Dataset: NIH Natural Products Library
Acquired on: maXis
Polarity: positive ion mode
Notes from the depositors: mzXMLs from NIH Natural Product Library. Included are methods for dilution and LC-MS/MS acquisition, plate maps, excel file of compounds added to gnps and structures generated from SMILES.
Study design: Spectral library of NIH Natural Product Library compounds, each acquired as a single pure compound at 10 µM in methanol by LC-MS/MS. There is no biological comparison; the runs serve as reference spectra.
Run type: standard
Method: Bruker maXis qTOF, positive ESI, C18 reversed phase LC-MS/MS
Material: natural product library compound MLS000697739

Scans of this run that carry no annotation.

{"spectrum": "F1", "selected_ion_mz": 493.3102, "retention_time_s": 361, "mz_values": [480.2054,465.2121,445.1667,421.1921,395.4413,323.1060,287.2573,287.1662,262.9956,255.0075,219.0714,199.0987,171.0673,144.0440], "intensity_values": [0.55,0.57,0.62,0.74,0.64,0.59,0.59,0.61,0.61,0.62,0.66,0.83,1.00,0.66]}

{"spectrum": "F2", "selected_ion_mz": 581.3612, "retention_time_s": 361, "mz_values": [581.3694,571.4988,443.1533,357.9411,357.1396,261.1366,245.1347,215.0892,186.0857,171.0699,128.9539,123.0407,122.9370,98.9916], "intensity_values": [1.00,0.29,0.27,0.33,0.32,0.20,0.25,0.25,0.30,0.29,0.32,0.26,0.20,0.22]}

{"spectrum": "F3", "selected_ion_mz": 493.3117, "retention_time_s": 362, "mz_values": [493.3141,437.1848,370.1071,365.1652,357.1436,293.9783,291.0271,259.1248,249.1803,203.0355,156.0733,155.0704,139.0760,101.9962], "intensity_values": [1.00,0.22,0.21,0.18,0.26,0.17,0.17,0.19,0.24,0.19,0.20,0.20,0.24,0.20]}

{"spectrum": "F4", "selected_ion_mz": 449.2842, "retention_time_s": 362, "mz_values": [449.2851,419.1775,405.1610,387.2165,385.1006,367.1761,367.1342,290.8201,275.0370,269.9827,259.9831,215.0920,199.0958,127.0367], "intensity_values": [1.00,0.35,0.26,0.34,0.27,0.27,0.26,0.26,0.31,0.28,0.28,0.27,0.25,0.52]}

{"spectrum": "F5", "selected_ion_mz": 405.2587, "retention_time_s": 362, "mz_values": [405.2605,387.1543,372.1622,309.2375,293.1360,283.2636,253.0912,225.0320,223.1256,197.0789,176.0700,170.8798,133.0587,105.0682], "intensity_values": [1.00,0.37,0.41,0.45,0.40,0.34,0.45,0.34,0.32,0.38,0.36,0.44,0.41,0.40]}

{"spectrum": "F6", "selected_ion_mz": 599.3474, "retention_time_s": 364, "mz_values": [507.3529,505.1363,461.1256,385.3859,385.1671,373.1689,371.1609,365.2363,253.0058,225.1130,218.9211,207.1484,198.9723,123.1202], "intensity_values": [0.52,0.54,0.49,0.53,0.53,0.47,0.43,1.00,0.70,0.49,0.49,0.76,0.44,0.70]}

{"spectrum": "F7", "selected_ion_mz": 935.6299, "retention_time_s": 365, "mz_values": [932.5436,538.4017,423.2375,422.2391,421.2346,420.1900,419.1884,415.8758,397.2285,321.1454,171.9014,147.9954,147.0068,146.9799], "intensity_values": [0.08,0.07,0.10,0.16,1.00,0.12,0.18,0.09,0.09,0.24,0.09,0.08,0.07,0.28]}

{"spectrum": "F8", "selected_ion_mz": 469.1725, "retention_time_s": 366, "mz_values": [467.3264,423.1689,397.1542,379.1302,367.1072,363.0919,351.1283,334.1227,333.1314,303.1270,302.1088,301.1056,287.0819,167.1460], "intensity_values": [1.00,0.66,0.82,0.49,0.58,0.53,0.61,0.58,0.62,0.47,0.88,0.54,0.65,0.46]}

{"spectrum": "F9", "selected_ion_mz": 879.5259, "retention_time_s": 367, "mz_values": [777.6489,538.4028,537.3990,429.1299,424.9061,366.1460,365.1382,309.2097,277.9662,242.1493,234.9902,189.0542,139.0901,135.0058], "intensity_values": [0.11,0.19,0.27,0.11,0.11,0.20,1.00,0.14,0.11,0.11,0.11,0.12,0.11,0.13]}

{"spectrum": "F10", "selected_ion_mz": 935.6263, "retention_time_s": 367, "mz_values": [853.2865,783.9498,559.8495,476.3708,443.2204,421.2334,420.1863,419.1884,372.1636,371.1692,321.1489,317.0138,221.0525,203.0356], "intensity_values": [0.30,0.30,0.37,0.32,0.31,1.00,0.60,0.81,0.30,0.34,0.31,0.33,0.32,0.36]}

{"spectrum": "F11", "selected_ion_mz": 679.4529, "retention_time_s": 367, "mz_values": [679.4611,617.7709,601.0516,537.3998,491.2237,434.0046,371.1566,365.1123,357.1509,341.2450,304.1836,278.8661,206.9252,164.9203], "intensity_values": [1.00,0.15,0.14,0.27,0.14,0.15,0.14,0.15,0.21,0.18,0.13,0.14,0.13,0.14]}

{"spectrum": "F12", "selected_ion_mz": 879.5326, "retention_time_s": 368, "mz_values": [813.2572,574.7817,538.4615,538.3981,537.3965,466.3461,429.6990,372.1587,366.1367,365.1388,359.0038,259.9287,232.9653,217.1051], "intensity_values": [0.15,0.15,0.13,0.17,0.22,0.13,0.15,0.14,0.23,1.00,0.14,0.13,0.14,0.13]}

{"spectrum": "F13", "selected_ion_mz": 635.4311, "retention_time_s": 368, "mz_values": [635.4348,539.4272,508.2591,410.8378,371.1694,365.1617,358.9095,358.1370,340.1979,324.0906,291.0478,164.9331,158.9660,139.0737], "intensity_values": [1.00,0.12,0.18,0.12,0.14,0.12,0.10,0.11,0.13,0.13,0.14,0.12,0.13,0.12]}

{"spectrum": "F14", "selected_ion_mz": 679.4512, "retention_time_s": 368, "mz_values": [679.4576,638.9736,631.4445,555.7694,538.4179,510.2803,420.1913,371.1714,365.1389,357.1433,264.1557,235.0051,218.9801,131.0029], "intensity_values": [1.00,0.35,0.29,0.30,0.27,0.28,0.34,0.53,0.29,0.30,0.35,0.27,0.28,0.33]}

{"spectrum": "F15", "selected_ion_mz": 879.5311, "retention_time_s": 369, "mz_values": [565.1227,540.3959,539.4240,539.3933,538.3983,537.4029,491.1184,394.3305,367.1581,366.1460,365.1391,218.0271,198.2546,151.0742], "intensity_values": [0.13,0.16,0.20,0.20,0.41,0.25,0.13,0.15,0.18,0.28,1.00,0.13,0.13,0.13]}

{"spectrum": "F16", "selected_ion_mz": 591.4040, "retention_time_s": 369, "mz_values": [591.4124,549.2207,547.7012,544.9798,541.1025,385.1678,372.1860,371.1699,367.1425,357.1298,317.1559,316.0227,248.9263,223.8997], "intensity_values": [1.00,0.17,0.17,0.15,0.19,0.15,0.13,0.32,0.18,0.13,0.12,0.20,0.17,0.12]}

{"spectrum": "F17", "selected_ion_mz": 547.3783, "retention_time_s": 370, "mz_values": [547.3813,545.3815,543.9581,498.3875,482.3717,435.2125,433.1390,421.1733,402.1748,380.8287,372.1706,357.1551,344.2040,299.6847], "intensity_values": [1.00,0.20,0.21,0.20,0.19,0.19,0.20,0.17,0.27,0.17,0.18,0.19,0.22,0.24]}

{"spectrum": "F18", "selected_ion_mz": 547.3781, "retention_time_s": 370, "mz_values": [547.3822,544.3754,483.4690,479.3554,437.1574,435.2038,401.1732,372.1741,371.1803,370.0270,332.8376,322.0551,268.8474,234.8282], "intensity_values": [1.00,0.30,0.27,0.39,0.34,0.28,0.27,0.34,0.35,0.28,0.29,0.30,0.29,0.39]}

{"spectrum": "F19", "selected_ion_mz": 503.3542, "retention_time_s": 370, "mz_values": [503.3562,501.3059,459.3369,393.2124,384.4607,367.1765,333.1354,302.1206,254.9885,232.0944,227.0074,226.0189,219.0714,180.9898], "intensity_values": [1.00,0.20,0.21,0.21,0.28,0.21,0.20,0.19,0.19,0.27,0.21,0.21,0.21,0.20]}

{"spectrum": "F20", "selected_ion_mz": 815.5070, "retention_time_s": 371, "mz_values": [815.5131,691.3355,547.1186,538.4005,537.3968,533.0992,511.1215,491.9828,479.2683,399.8349,389.9750,372.1779,371.1593,282.9357], "intensity_values": [1.00,0.26,0.21,0.26,0.51,0.28,0.23,0.22,0.25,0.25,0.20,0.20,0.22,0.21]}

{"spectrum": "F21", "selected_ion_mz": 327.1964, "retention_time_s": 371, "mz_values": [310.3377,308.6745,187.2253,187.1189,186.2182,160.9369], "intensity_values": [0.68,0.62,1.00,0.68,0.64,0.70]}

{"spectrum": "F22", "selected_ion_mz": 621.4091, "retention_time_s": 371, "mz_values": [621.4176,619.3969,591.1148,578.3470,541.0788,537.3981,412.1500,409.1280,391.1836,343.2554,297.8886,234.9960,170.9398,168.9394], "intensity_values": [0.83,1.00,0.58,0.53,0.53,0.75,0.65,0.45,0.47,0.51,0.54,0.46,0.54,0.49]}

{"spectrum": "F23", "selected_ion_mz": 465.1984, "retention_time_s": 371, "mz_values": [389.2050,383.1375,371.1688,345.1866,342.0728,319.1756,302.1080,218.0769,196.9981,189.0241,174.9865,174.0399,151.0717,144.9579], "intensity_values": [0.34,0.30,0.38,0.30,0.36,0.29,1.00,0.30,0.33,0.32,0.30,0.32,0.35,0.38]}

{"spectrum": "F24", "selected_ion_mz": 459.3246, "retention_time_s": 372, "mz_values": [451.2041,403.8440,385.1630,373.1841,372.1583,316.6840,281.0103,269.2290,235.0018,199.0873], "intensity_values": [0.90,1.00,0.19,0.45,0.48,0.66,0.59,0.76,0.71,0.62]}

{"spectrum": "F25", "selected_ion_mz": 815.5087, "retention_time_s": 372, "mz_values": [815.5150,634.3629,632.7892,596.7940,537.3933,481.1562,428.8038,383.1540,328.1192,314.1743,271.1461,245.0940,219.0388,133.9760], "intensity_values": [1.00,0.16,0.18,0.17,0.49,0.17,0.19,0.16,0.15,0.18,0.17,0.19,0.17,0.16]}

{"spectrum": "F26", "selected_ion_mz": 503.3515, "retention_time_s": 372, "mz_values": [503.3516,458.1982,422.3045,417.1546,381.1775,371.1565,365.1537,322.0547,302.1111,297.0026,283.2769,231.0673,223.0066,131.0027], "intensity_values": [1.00,0.29,0.25,0.25,0.25,0.43,0.25,0.23,0.25,0.23,0.27,0.27,0.23,0.24]}

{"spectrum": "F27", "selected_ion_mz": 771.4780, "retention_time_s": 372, "mz_values": [771.4783,686.4139,662.8218,537.4087,420.2824,399.1859,390.8987,371.1577,345.9854,230.1304,202.0808,199.0901,183.0976,148.9216], "intensity_values": [1.00,0.32,0.14,0.19,0.14,0.17,0.15,0.14,0.15,0.16,0.18,0.14,0.18,0.17]}

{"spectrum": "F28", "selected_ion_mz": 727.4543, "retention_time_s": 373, "mz_values": [727.4617,725.6819,702.8161,685.0328,538.3958,537.3973,388.0902,373.1582,371.1621,370.1261,273.1358,243.1256,228.1450,220.9339], "intensity_values": [1.00,0.10,0.11,0.13,0.10,0.15,0.12,0.10,0.12,0.11,0.10,0.12,0.11,0.10]}

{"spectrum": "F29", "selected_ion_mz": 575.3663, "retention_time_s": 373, "mz_values": [550.2554,463.0849,399.1820,388.8944,371.1621,366.8596,365.1423,289.0510,242.9643,228.2172,172.1178,153.8978,123.1113,100.0358], "intensity_values": [0.45,0.45,0.50,0.45,1.00,0.54,0.50,0.55,0.75,0.67,0.52,0.62,0.46,0.69]}

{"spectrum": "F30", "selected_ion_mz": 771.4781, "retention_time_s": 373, "mz_values": [771.4875,707.0275,574.0179,507.2809,489.2402,457.8063,421.2254,399.1939,389.0436,301.1363,287.1457,217.7475,199.1098,181.0244], "intensity_values": [1.00,0.18,0.11,0.12,0.17,0.11,0.10,0.11,0.11,0.10,0.11,0.11,0.13,0.12]}

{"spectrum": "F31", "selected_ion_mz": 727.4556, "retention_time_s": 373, "mz_values": [727.4615,693.1412,641.3496,604.6769,533.7329,507.2854,481.2566,371.1692,331.1783,287.1248,262.1118,214.1152,171.0615,111.0426], "intensity_values": [1.00,0.06,0.10,0.07,0.06,0.11,0.08,0.10,0.07,0.06,0.07,0.06,0.07,0.06]}

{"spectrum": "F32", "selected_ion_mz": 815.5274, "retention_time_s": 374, "mz_values": [540.4001,539.3925,538.3973,537.3948,301.1412], "intensity_values": [0.05,0.13,0.41,1.00,0.06]}

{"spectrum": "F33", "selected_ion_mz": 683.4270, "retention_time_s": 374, "mz_values": [683.4308,679.4755,612.3555,578.5856,557.2948,538.9921,371.1683,322.8767,302.1422,289.1254,271.1592,216.0914,215.0744,138.1457], "intensity_values": [1.00,0.14,0.11,0.11,0.11,0.11,0.17,0.11,0.12,0.13,0.16,0.11,0.11,0.11]}

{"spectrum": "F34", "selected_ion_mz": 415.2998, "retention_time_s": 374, "mz_values": [415.3052,413.2897,413.0955,372.1621,308.1603,302.1076,276.0744,173.0957,129.0668], "intensity_values": [1.00,0.24,0.10,0.28,0.46,0.23,0.23,0.47,0.42]}

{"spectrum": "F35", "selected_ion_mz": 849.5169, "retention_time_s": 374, "mz_values": [808.9655,719.3585,619.7654,574.2516,539.4136,538.4008,537.3994,529.8455,515.5308,387.1263,383.3644,337.1173,335.1294,279.9037], "intensity_values": [0.35,0.26,0.29,0.28,0.28,0.28,1.00,0.26,0.26,0.27,0.32,0.26,0.25,0.30]}

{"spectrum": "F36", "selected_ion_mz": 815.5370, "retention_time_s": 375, "mz_values": [540.4021,539.3995,538.3989,537.3942,301.1396], "intensity_values": [0.04,0.11,0.43,1.00,0.06]}

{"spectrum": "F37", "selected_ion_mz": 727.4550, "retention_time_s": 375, "mz_values": [727.4593,642.3584,537.3994,537.3671,532.2122,445.1916,433.8550,372.1584,331.8903,262.1151,257.1380,243.1288,200.1010,152.0761], "intensity_values": [1.00,0.10,0.09,0.09,0.10,0.11,0.10,0.17,0.15,0.10,0.10,0.13,0.10,0.10]}

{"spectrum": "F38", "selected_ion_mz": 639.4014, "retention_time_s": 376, "mz_values": [639.4083,554.3159,553.3070,420.2215,419.2266,379.8113,271.1496,218.0739,200.0969,199.0915,186.0884,170.0963,156.0833,127.0429], "intensity_values": [1.00,0.04,0.12,0.04,0.05,0.04,0.04,0.04,0.04,0.06,0.04,0.05,0.04,0.04]}

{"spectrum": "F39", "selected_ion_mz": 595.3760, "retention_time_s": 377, "mz_values": [525.1423,510.2655,509.2750,469.2326,408.7587,360.9409,319.1328,256.3218,243.1166,215.0910,172.0788,170.0925,159.0864,156.0780], "intensity_values": [0.32,0.43,1.00,0.33,0.34,0.33,0.37,0.35,0.32,0.32,0.35,0.34,0.34,0.33]}

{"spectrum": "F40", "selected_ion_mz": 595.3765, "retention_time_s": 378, "mz_values": [595.3817,588.7024,509.2663,485.4050,423.7744,397.8672,347.1803,290.8813,214.1124,200.1025,184.1171,171.0659,156.0759,111.0427], "intensity_values": [1.00,0.04,0.12,0.04,0.05,0.04,0.04,0.05,0.04,0.04,0.05,0.08,0.04,0.05]}

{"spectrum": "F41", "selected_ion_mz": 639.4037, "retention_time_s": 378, "mz_values": [639.4070,628.3124,553.3056,470.4769,439.2528,271.1791,232.1064,213.1147,201.0045,171.0665,149.9557,142.0586,112.0496,110.9840], "intensity_values": [1.00,0.06,0.07,0.06,0.06,0.06,0.07,0.05,0.07,0.06,0.06,0.06,0.06,0.07]}

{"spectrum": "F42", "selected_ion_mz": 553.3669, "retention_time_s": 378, "mz_values": [551.3554,465.2467,425.2260,377.1976,318.1132,280.9705,251.9338,236.9741,199.0990,187.8465,166.1109,142.0705,127.0466,111.0385], "intensity_values": [1.00,0.13,0.11,0.09,0.11,0.09,0.11,0.12,0.11,0.10,0.10,0.20,0.10,0.09]}

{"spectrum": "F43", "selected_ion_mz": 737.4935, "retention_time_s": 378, "mz_values": [671.8609,586.2470,537.4033,507.2768,456.6619,443.2161,378.1955,373.1678,371.1418,339.1194,299.2710,284.8979,210.9990,200.1053], "intensity_values": [0.78,1.00,0.94,0.80,0.74,0.80,1.00,0.72,0.76,0.98,0.92,0.82,0.96,0.98]}

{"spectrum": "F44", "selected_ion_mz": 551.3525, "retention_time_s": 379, "mz_values": [551.3575,508.3082,466.2558,465.2455,426.2167,335.3146,303.1391,243.1164,224.9040,216.1002,199.0986,188.0729,150.0507,127.0377], "intensity_values": [1.00,0.07,0.05,0.09,0.08,0.05,0.10,0.07,0.05,0.05,0.06,0.05,0.05,0.07]}

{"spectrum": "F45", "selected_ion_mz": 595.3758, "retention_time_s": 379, "mz_values": [595.3788,592.8431,579.1077,555.2953,509.2729,469.2428,347.1786,346.8041,287.1668,214.1211,171.0672,155.0685,127.0376,125.0601], "intensity_values": [1.00,0.06,0.07,0.08,0.14,0.10,0.06,0.08,0.07,0.08,0.07,0.13,0.11,0.07]}

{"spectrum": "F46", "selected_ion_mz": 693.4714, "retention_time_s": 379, "mz_values": [693.4692,607.3768,478.9891,419.1851,387.8081,381.3292,381.1738,376.2587,358.1744,357.8430,323.1273,294.1763,288.9221,245.1502], "intensity_values": [1.00,0.10,0.12,0.19,0.09,0.09,0.12,0.09,0.09,0.09,0.13,0.11,0.09,0.10]}

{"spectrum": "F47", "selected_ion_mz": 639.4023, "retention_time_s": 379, "mz_values": [639.4092,585.3364,437.1862,436.1381,371.1723,320.0008,287.1542,262.1022,246.1140,233.8957,226.9532,220.9902,216.9847,193.0291], "intensity_values": [1.00,0.31,0.22,0.23,0.35,0.24,0.28,0.20,0.21,0.23,0.30,0.23,0.20,0.36]}

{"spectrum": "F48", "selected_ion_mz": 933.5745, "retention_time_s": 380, "mz_values": [869.0845,540.3823,539.3947,538.3911,537.3955,530.3498,486.4973,445.2420,420.1890,419.1852,346.9821,312.8107,220.9340,107.9645], "intensity_values": [0.08,0.07,0.11,0.25,1.00,0.07,0.09,0.08,0.13,0.14,0.07,0.07,0.07,0.07]}

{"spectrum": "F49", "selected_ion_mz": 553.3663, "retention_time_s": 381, "mz_values": [553.3700,551.6400,551.3567,531.0054,467.2415,466.8402,425.2505,392.6716,371.1723,315.1821,313.1874,199.0904,171.0308,139.0736], "intensity_values": [0.07,0.08,1.00,0.07,0.09,0.08,0.07,0.07,0.09,0.07,0.10,0.12,0.08,0.09]}

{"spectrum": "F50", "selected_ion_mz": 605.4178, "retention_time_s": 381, "mz_values": [605.4221,588.1856,587.4087,582.5373,538.3965,447.5043,431.0902,395.9558,395.0692,390.0533,371.1611,266.7692,189.0841,184.1144], "intensity_values": [1.00,0.05,0.05,0.05,0.05,0.06,0.05,0.05,0.05,0.06,0.05,0.07,0.06,0.05]}

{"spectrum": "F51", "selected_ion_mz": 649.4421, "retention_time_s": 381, "mz_values": [649.4484,646.5014,453.9268,430.2724,389.1772,388.0786,372.1661,371.1612,368.0653,333.9421,245.0660,216.1061,170.9527,135.0011], "intensity_values": [1.00,0.22,0.16,0.19,0.16,0.24,0.19,0.20,0.20,0.17,0.16,0.18,0.18,0.24]}

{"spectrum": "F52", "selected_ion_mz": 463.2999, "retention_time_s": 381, "mz_values": [463.3044,441.3449,406.2515,401.1746,386.1872,385.1905,383.1481,378.1876,367.2105,290.8642,223.0632,218.0737,199.0958,171.0672], "intensity_values": [1.00,0.09,0.09,0.08,0.08,0.10,0.08,0.08,0.08,0.12,0.08,0.10,0.08,0.08]}

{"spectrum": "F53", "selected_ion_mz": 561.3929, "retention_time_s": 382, "mz_values": [561.3976,533.1351,505.2923,497.1739,478.8711,470.4072,468.7080,442.1603,393.2047,372.8457,366.9089,336.8249,298.2935,192.0044], "intensity_values": [1.00,0.03,0.03,0.05,0.04,0.03,0.04,0.03,0.04,0.03,0.03,0.03,0.03,0.04]}

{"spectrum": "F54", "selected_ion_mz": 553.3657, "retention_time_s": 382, "mz_values": [553.3680,551.3547,311.9662,303.1496,301.3538,299.1673,263.2051,261.0430,248.9100,248.1099,226.9440,215.0860,122.9743,117.9569], "intensity_values": [0.13,1.00,0.14,0.14,0.15,0.14,0.15,0.13,0.13,0.14,0.13,0.16,0.15,0.13]}

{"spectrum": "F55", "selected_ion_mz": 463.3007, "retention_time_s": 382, "mz_values": [463.3026,451.0982,419.1799,413.4352,377.2107,322.8551,241.9600,236.0433,199.0859,194.9638,188.0727,172.9700,156.0806,141.0639], "intensity_values": [1.00,0.19,0.19,0.22,0.17,0.20,0.17,0.21,0.17,0.17,0.18,0.17,0.17,0.18]}

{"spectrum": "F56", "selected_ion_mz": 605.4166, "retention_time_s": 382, "mz_values": [605.4241,603.8890,602.1833,538.3857,537.3983,515.2053,443.4754,393.2946,377.2628,315.2051,226.9380,215.1268,158.9682,132.9907], "intensity_values": [1.00,0.19,0.17,0.25,0.16,0.24,0.18,0.17,0.18,0.17,0.15,0.22,0.17,0.17]}

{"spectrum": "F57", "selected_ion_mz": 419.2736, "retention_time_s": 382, "mz_values": [419.2784,403.2721,401.3001,334.1710,313.7580,283.9975,283.0357,279.0552,248.2071,223.9437,190.8258,142.0561,127.0367,112.0452], "intensity_values": [1.00,0.19,0.20,0.14,0.15,0.18,0.18,0.18,0.15,0.13,0.15,0.15,0.18,0.18]}

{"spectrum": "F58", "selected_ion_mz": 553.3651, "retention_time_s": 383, "mz_values": [551.3531,540.5639,465.2460,371.1489,345.9407,319.9292,314.1811,313.1730,300.3560,244.1444,236.9584,133.0884,128.0467,117.9612], "intensity_values": [1.00,0.29,0.24,0.21,0.21,0.21,0.25,0.22,0.22,0.29,0.32,0.35,0.21,0.22]}

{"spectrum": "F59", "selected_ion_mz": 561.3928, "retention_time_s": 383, "mz_values": [561.3917,559.3871,549.5969,541.3231,530.7892,527.2964,508.1505,428.2020,410.3007,405.2127,356.8907,336.7444,302.9728,246.8074], "intensity_values": [1.00,0.16,0.21,0.11,0.13,0.13,0.14,0.16,0.15,0.13,0.16,0.20,0.11,0.12]}

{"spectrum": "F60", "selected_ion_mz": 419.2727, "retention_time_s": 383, "mz_values": [405.2207,361.1370,347.8534,337.1938,337.1244,322.1581,265.0909,207.0565,179.0081,177.1093,157.0568,149.0235,146.9968,129.0916], "intensity_values": [0.62,0.61,0.93,0.64,0.66,0.95,0.66,0.86,0.62,0.93,0.89,0.82,0.86,1.00]}

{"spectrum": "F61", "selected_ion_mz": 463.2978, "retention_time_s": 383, "mz_values": [437.1815,419.1811,419.0670,405.2207,391.2109,385.2955,377.1970,365.1418,349.1948,266.2068,259.1107,214.0801,134.0937,110.9733], "intensity_values": [0.75,0.70,0.88,0.82,1.00,0.84,0.70,0.77,0.86,0.73,0.93,0.75,0.82,0.86]}

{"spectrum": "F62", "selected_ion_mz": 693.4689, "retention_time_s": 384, "mz_values": [693.4769,670.3079,537.3824,520.2182,403.1960,371.1613,342.8640,331.1652,312.3036,311.2845,195.8566,191.0238,145.9586,136.0947], "intensity_values": [1.00,0.07,0.09,0.06,0.07,0.07,0.05,0.07,0.07,0.05,0.09,0.08,0.07,0.06]}

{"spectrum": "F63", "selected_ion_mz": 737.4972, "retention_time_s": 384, "mz_values": [737.5046,706.9318,701.4496,658.9175,655.3818,538.4097,537.3975,511.0214,506.6800,462.8533,439.1604,434.0950,371.1618,158.9632], "intensity_values": [1.00,0.19,0.18,0.22,0.18,0.17,0.16,0.18,0.17,0.15,0.21,0.15,0.19,0.19]}

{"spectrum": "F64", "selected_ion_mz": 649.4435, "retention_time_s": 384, "mz_values": [649.4444,646.3995,637.9465,527.9319,485.1105,476.1266,399.8580,372.1810,371.1506,359.9012,301.0877,264.9354,258.8961,184.9550], "intensity_values": [1.00,0.13,0.09,0.08,0.08,0.07,0.09,0.08,0.09,0.10,0.10,0.08,0.07,0.08]}

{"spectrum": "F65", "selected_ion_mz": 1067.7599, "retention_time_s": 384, "mz_values": [597.1096,554.4367,554.3778,554.3055,553.3705,537.3887,501.8086,422.0915,337.8520,313.1941,226.9559,180.8583,135.0056,128.9537], "intensity_values": [0.24,0.20,0.52,0.21,1.00,0.33,0.26,0.20,0.22,0.32,0.20,0.21,0.25,0.21]}

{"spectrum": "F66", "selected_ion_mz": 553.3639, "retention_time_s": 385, "mz_values": [551.3682,550.6290,550.4749,473.3534,473.2997,400.7662,363.2812,327.9282,305.0100,260.0011,255.2234,215.0957,149.9726,131.8652], "intensity_values": [1.00,0.33,0.31,0.43,0.28,0.29,0.32,0.37,0.28,0.38,0.27,0.42,0.32,0.25]}

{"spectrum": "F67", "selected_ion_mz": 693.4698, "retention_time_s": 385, "mz_values": [693.4754,677.0964,670.3754,630.3190,599.3396,537.3854,537.0348,520.9315,473.1742,371.1683,343.1817,312.6733,308.8840,183.1057], "intensity_values": [1.00,0.14,0.14,0.16,0.16,0.14,0.18,0.18,0.19,0.28,0.15,0.14,0.15,0.14]}

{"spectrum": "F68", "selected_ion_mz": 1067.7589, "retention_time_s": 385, "mz_values": [772.8049,554.3683,553.3747,552.3771,537.3870,457.2274,387.2047,371.1492,313.1768,298.2490,226.7733,198.0636,151.0397,128.9492], "intensity_values": [0.12,0.21,1.00,0.12,0.14,0.14,0.15,0.11,0.12,0.11,0.11,0.17,0.17,0.11]}

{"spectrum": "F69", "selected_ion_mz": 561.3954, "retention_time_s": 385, "mz_values": [561.4011,533.1354,532.1340,488.1447,483.4203,434.2820,319.1255,288.9224,282.2930,282.2662,281.3007,277.2131,235.9578,154.9737], "intensity_values": [1.00,0.14,0.10,0.12,0.12,0.13,0.14,0.14,0.18,0.15,0.12,0.14,0.13,0.18]}

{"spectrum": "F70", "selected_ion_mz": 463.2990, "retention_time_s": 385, "mz_values": [419.1570,385.2880,365.1575,356.0718,338.1632,275.1525,243.1177,207.1397,199.0929,164.9891,156.0782,155.9837,149.1305,104.9927], "intensity_values": [0.53,0.72,1.00,0.60,0.53,0.72,0.65,0.65,0.77,0.52,0.70,0.77,0.97,0.52]}

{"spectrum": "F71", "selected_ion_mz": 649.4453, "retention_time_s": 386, "mz_values": [649.4518,537.4319,510.1947,501.9298,407.2029,371.1562,339.1634,228.1212,183.1031,180.9844,177.1228,169.0998,127.0466,126.0257], "intensity_values": [1.00,0.12,0.12,0.10,0.10,0.14,0.10,0.10,0.12,0.11,0.11,0.15,0.12,0.10]}

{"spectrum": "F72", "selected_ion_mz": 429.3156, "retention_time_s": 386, "mz_values": [429.3202,410.8175,392.6954,373.1729,353.1712,348.0322,314.2028,311.2882,260.0607,239.0528,228.1302,167.0176,132.9210,129.0737], "intensity_values": [1.00,0.15,0.14,0.09,0.12,0.15,0.10,0.12,0.11,0.12,0.09,0.12,0.17,0.11]}

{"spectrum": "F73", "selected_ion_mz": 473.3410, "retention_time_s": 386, "mz_values": [473.3413,431.2557,405.2254,403.2845,370.1838,358.1671,351.1320,337.1614,320.1078,291.0850,268.9452,179.0750,115.9617,98.0552], "intensity_values": [1.00,0.27,0.23,0.21,0.30,0.29,0.31,0.22,0.20,0.22,0.22,0.27,0.21,0.34]}

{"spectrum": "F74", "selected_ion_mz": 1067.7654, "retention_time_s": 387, "mz_values": [649.7698,631.0392,554.3874,553.4230,553.3669,538.4040,537.3943,491.8502,483.8365,401.2009,388.7966,385.1906,345.2419,149.0164], "intensity_values": [0.37,0.37,1.00,0.49,0.71,0.53,0.48,0.40,0.39,0.38,0.37,0.34,0.34,0.34]}

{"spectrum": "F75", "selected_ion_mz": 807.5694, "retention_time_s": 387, "mz_values": [583.2679,560.5089,549.1080,539.3988,538.3956,537.3939,536.6940,496.5711,473.1745,394.8874,332.8266,302.8555,179.0697,135.0035], "intensity_values": [0.05,0.05,0.05,0.12,0.41,1.00,0.05,0.05,0.06,0.05,0.05,0.05,0.06,0.05]}

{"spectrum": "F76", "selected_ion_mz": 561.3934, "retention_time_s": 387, "mz_values": [561.3976,556.8016,556.3790,554.6528,433.3576,371.1760,370.2870,362.9323,359.2260,312.0999,293.1717,199.0957,173.0905,158.9633], "intensity_values": [1.00,0.04,0.03,0.03,0.03,0.03,0.03,0.03,0.04,0.04,0.08,0.05,0.03,0.03]}

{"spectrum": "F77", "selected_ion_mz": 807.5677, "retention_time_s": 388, "mz_values": [730.5314,719.1450,632.8744,557.0035,539.4020,538.3943,537.4578,537.3956,537.0625,505.2523,339.1583,319.8441,293.1765,226.9599], "intensity_values": [0.10,0.08,0.08,0.07,0.22,0.22,0.09,1.00,0.07,0.08,0.17,0.08,0.08,0.12]}

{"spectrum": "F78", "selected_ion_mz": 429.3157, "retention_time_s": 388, "mz_values": [429.3208,323.2881,322.0440,319.1646,312.3048,310.2917,284.7495,265.1397,217.2280,131.0779,122.1107,120.9785,105.0743,98.9855], "intensity_values": [1.00,0.55,0.46,0.34,0.37,0.38,0.54,0.48,0.41,0.38,0.37,0.50,0.35,0.36]}

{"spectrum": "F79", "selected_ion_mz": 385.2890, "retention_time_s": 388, "mz_values": [385.2939,380.9600,375.7029,361.3869,358.1555,350.6582,336.9529,250.1457,250.1079,246.1104,233.9778,186.9064,117.0680,107.9665], "intensity_values": [1.00,0.09,0.13,0.11,0.17,0.18,0.12,0.22,0.12,0.14,0.25,0.10,0.14,0.16]}

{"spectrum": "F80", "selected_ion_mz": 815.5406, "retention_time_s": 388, "mz_values": [690.0793,611.0708,539.4034,538.3823,537.3936,483.9061,467.2185,433.1794,400.4515,379.9235,334.9319,313.1803,309.1534,272.9713], "intensity_values": [0.29,0.32,0.46,0.39,1.00,0.30,0.28,0.32,0.27,0.27,0.27,0.27,0.27,0.29]}

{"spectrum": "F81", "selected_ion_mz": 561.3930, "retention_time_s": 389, "mz_values": [558.8388,552.8836,510.2990,482.1328,420.8703,371.1404,361.1237,356.9448,337.1784,292.2043,286.0748,283.1265,171.1246,171.0959], "intensity_values": [0.66,0.69,0.81,0.66,0.81,0.69,0.83,0.83,1.00,0.67,0.72,0.78,0.76,0.67]}

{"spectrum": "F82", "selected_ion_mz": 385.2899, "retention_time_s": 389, "mz_values": [327.1409,270.3066,264.2993,251.1856,250.1752,235.1559,217.1513,217.0310,209.1277,208.1190,192.1215,180.1233,180.1132,136.0797], "intensity_values": [0.29,0.27,0.18,0.22,1.00,0.20,0.18,0.20,0.28,0.39,0.27,0.19,0.22,0.31]}

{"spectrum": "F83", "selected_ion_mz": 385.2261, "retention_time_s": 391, "mz_values": [258.2700,251.1783,250.1775,244.1379,234.1468,209.1233,208.1234,206.1512,192.1312,180.1175,153.1120,147.8115,129.0694,110.8588], "intensity_values": [0.21,0.36,1.00,0.11,0.18,0.47,0.73,0.20,0.25,0.17,0.20,0.17,0.20,0.19]}

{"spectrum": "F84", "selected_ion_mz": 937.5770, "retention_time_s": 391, "mz_values": [555.5086,553.4901,551.5369,537.5124,516.2248,423.4112,421.3312,421.3067,419.3326,409.8690,354.9697,309.1497,302.9584,220.9843], "intensity_values": [0.37,0.79,0.37,0.45,0.40,0.36,1.00,0.33,0.43,0.44,0.42,0.35,0.35,0.45]}

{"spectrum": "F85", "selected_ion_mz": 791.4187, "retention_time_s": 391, "mz_values": [748.5516,538.4841,535.0007,464.1873,450.3754,408.3088,407.2961,385.2496,375.7719,291.0862,250.1784,244.9970,244.2188,162.0134], "intensity_values": [0.38,0.88,0.50,0.45,0.44,0.40,1.00,0.41,0.38,0.37,0.49,0.39,0.36,0.44]}

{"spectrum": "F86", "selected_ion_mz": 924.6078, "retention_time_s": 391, "mz_values": [922.2041,790.1523,540.5121,539.5095,538.5153,537.5117,407.2959,369.2822], "intensity_values": [0.33,0.09,0.08,0.14,0.43,1.00,0.09,0.06]}

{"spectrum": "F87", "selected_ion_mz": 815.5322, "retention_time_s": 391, "mz_values": [811.6833,567.9624,540.3657,539.5020,538.5176,537.9762,537.5109,459.3752,450.3120,434.2918,428.3189,371.2390,301.2182,297.2345], "intensity_values": [0.26,0.27,0.25,0.31,0.54,0.25,1.00,0.24,0.26,0.32,0.29,0.25,0.49,0.25]}

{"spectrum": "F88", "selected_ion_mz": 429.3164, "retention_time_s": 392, "mz_values": [429.3188,405.8145,355.6741,355.0551,318.1061,311.3089,311.2894,289.2881,265.8112,251.1258,236.2577,211.2014,164.9611,111.0406], "intensity_values": [1.00,0.05,0.05,0.05,0.05,0.05,0.05,0.05,0.05,0.05,0.06,0.05,0.05,0.05]}

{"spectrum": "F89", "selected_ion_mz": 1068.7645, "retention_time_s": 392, "mz_values": [598.1226,556.3795,554.7798,554.3687,553.3778,538.3829,537.3871,412.9179,357.1583,349.1730,317.1768,313.1805,312.3323,132.9853], "intensity_values": [0.25,0.25,0.29,0.40,1.00,0.29,0.25,0.27,0.26,0.25,0.32,0.27,0.27,0.26]}

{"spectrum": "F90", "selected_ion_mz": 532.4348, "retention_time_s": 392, "mz_values": [483.3919,475.2766,423.3444,394.3141,387.1854,339.1818,291.8938,289.0208,237.1334,180.9897,161.0282,144.9675,144.0607,107.0874], "intensity_values": [0.90,0.98,0.88,0.92,0.82,0.86,0.90,0.94,0.98,0.82,0.98,0.78,1.00,0.88]}

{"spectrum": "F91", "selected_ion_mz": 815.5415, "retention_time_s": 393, "mz_values": [580.3348,539.4239,538.3994,537.5427,537.3888,514.2261,501.1052,371.1547,350.8859,333.1934,301.1021,288.9193,288.1349,137.0415], "intensity_values": [0.24,0.26,0.43,0.30,1.00,0.25,0.24,0.36,0.23,0.26,0.26,0.27,0.25,0.33]}
